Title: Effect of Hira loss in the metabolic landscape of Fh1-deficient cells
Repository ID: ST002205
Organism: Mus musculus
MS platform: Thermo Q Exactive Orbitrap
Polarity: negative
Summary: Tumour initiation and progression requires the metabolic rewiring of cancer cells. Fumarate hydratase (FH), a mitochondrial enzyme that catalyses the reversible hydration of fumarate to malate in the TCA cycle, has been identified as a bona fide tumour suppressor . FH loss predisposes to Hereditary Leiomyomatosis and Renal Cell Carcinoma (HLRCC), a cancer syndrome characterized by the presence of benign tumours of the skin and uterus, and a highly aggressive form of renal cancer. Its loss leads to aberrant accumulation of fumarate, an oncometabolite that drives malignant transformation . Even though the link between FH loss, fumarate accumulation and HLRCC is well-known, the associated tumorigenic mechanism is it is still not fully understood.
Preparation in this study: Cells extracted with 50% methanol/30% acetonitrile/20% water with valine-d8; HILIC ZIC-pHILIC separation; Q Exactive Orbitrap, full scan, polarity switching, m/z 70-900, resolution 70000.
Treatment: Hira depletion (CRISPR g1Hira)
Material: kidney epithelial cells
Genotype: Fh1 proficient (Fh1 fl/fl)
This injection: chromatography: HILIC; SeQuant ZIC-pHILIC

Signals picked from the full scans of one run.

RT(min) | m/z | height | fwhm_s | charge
10.04 | 411.091 | 9.3e4 | 9 | -
10.06 | 235.954 | 2.7e5 | 16 | -
10.06 | 254.883 | 2.1e5 | 17 | -
10.06 | 292.017 | 2.1e5 | 9 | -
10.06 | 172.062 | 1.1e5 | 21 | -
10.06 | 168.067 | 9.3e4 | 25 | -
10.08 | 156.067 | 3.7e5 | 27 | -
10.08 | 154.948 | 2.8e5 | 15 | -
10.08 | 201.041 | 2.5e5 | 37 | -
10.08 | 299.025 | 2.3e5 | 24 | -
10.08 | 242.104 | 1.9e5 | 31 | -
10.08 | 254.104 | 1.6e5 | 30 | -
10.08 | 173.958 | 1.6e5 | 14 | -
10.08 | 216.060 | 1.3e5 | 27 | -
10.08 | 286.913 | 1.1e5 | 13 | -
10.08 | 126.905 | 1.1e5 | 28 | -
10.08 | 119.054 | 1.1e5 | 13 | -
10.08 | 142.917 | 9.9e4 | 12 | -
10.08 | 198.078 | 9.4e4 | 19 | -
10.08 | 328.156 | 9.4e4 | 21 | -
10.10 | 208.935 | 6.6e5 | 13 | -
10.10 | 199.062 | 5.1e5 | 31 | -
10.10 | 80.917 | 4.0e5 | 21 | -
10.10 | 78.919 | 3.9e5 | 21 | -
10.10 | 227.093 | 3.6e5 | 23 | -
10.10 | 241.072 | 3.3e5 | 35 | -
10.10 | 210.932 | 2.7e5 | 12 | -
10.10 | 189.077 | 2.4e5 | 25 | -
10.10 | 203.057 | 2.2e5 | 35 | -
10.10 | 252.885 | 2.1e5 | 20 | -
10.10 | 238.128 | 2.0e5 | 24 | -
10.10 | 99.056 | 1.4e5 | 29 | -
10.10 | 247.991 | 1.2e5 | 6 | -
10.10 | 174.955 | 1.0e5 | 14 | -
10.10 | 174.077 | 9.8e4 | 24 | -
10.10 | 171.020 | 9.7e4 | 28 | -
10.10 | 126.056 | 9.4e4 | 28 | -
10.12 | 159.066 | 4.6e5 | 24 | -
10.12 | 164.036 | 3.5e5 | 20 | -
10.12 | 170.083 | 2.6e5 | 27 | -
10.12 | 231.088 | 2.3e5 | 28 | -
10.12 | 225.077 | 2.3e5 | 23 | -
10.12 | 215.033 | 2.1e5 | 12 | -
10.12 | 381.204 | 2.0e5 | 32 | -
10.12 | 220.029 | 1.2e5 | 9 | -
10.12 | 177.092 | 1.1e5 | 25 | -
10.12 | 377.143 | 1.1e5 | 19 | -
10.12 | 170.102 | 1.1e5 | 17 | -
10.12 | 407.125 | 1.0e5 | 16 | -
10.14 | 293.177 | 6.2e5 | 22 | 1
10.14 | 129.033 | 5.7e5 | 22 | -
10.14 | 213.079 | 3.4e5 | 172 | -
10.14 | 232.925 | 2.9e5 | 15 | -
10.14 | 286.061 | 2.5e5 | 10 | -
10.14 | 244.120 | 2.3e5 | 28 | -
10.14 | 113.061 | 1.9e5 | 33 | -
10.14 | 172.001 | 1.8e5 | 18 | -
10.14 | 214.072 | 1.5e5 | 32 | -
10.14 | 362.104 | 1.4e5 | 35 | -
10.14 | 261.056 | 1.2e5 | 16 | -
10.14 | 188.093 | 1.1e5 | 19 | -
10.14 | 133.087 | 1.1e5 | 24 | -
10.14 | 217.049 | 1.0e5 | 13 | -
10.14 | 217.030 | 9.5e4 | 10 | -
10.16 | 173.046 | 1.2e6 | 28 | 1
10.16 | 187.061 | 5.8e5 | 111 | 1
10.16 | 201.077 | 5.6e5 | 22 | -
10.16 | 185.046 | 4.4e5 | 30 | -
10.16 | 154.037 | 4.3e5 | 21 | -
10.16 | 286.115 | 3.8e5 | 9 | -
10.16 | 196.055 | 3.6e5 | 22 | 1
10.16 | 104.039 | 3.3e5 | 10 | -
10.16 | 259.083 | 2.2e5 | 28 | -
10.16 | 171.078 | 2.1e5 | 12 | -
10.16 | 226.109 | 2.0e5 | 24 | -
10.16 | 248.034 | 1.8e5 | 20 | -
10.16 | 102.020 | 1.7e5 | 15 | -
10.16 | 181.062 | 1.6e5 | 35 | -
10.16 | 337.968 | 1.5e5 | 8 | -
10.16 | 155.002 | 1.5e5 | 21 | -
10.16 | 386.183 | 1.4e5 | 22 | -
10.16 | 224.093 | 1.4e5 | 20 | -
10.16 | 170.046 | 1.3e5 | 17 | -
10.16 | 155.108 | 1.0e5 | 31 | -
10.18 | 136.992 | 8.1e5 | 29 | -
10.18 | 229.072 | 6.3e5 | 24 | -
10.18 | 321.131 | 4.4e5 | 8 | -
10.18 | 279.000 | 4.3e5 | 9 | 1
10.18 | 279.998 | 3.9e5 | 10 | -
10.18 | 216.088 | 3.8e5 | 21 | -
10.18 | 294.101 | 3.6e5 | 9 | -
10.18 | 355.979 | 3.6e5 | 10 | -
10.18 | 175.061 | 3.6e5 | 14 | -
10.18 | 172.993 | 2.7e5 | 22 | -
10.18 | 215.093 | 2.7e5 | 25 | -
10.18 | 269.104 | 2.7e5 | 24 | -
10.18 | 239.112 | 2.3e5 | 20 | -
10.18 | 217.072 | 2.0e5 | 28 | -
10.18 | 264.109 | 1.8e5 | 9 | -
10.18 | 486.247 | 1.6e5 | 8 | -
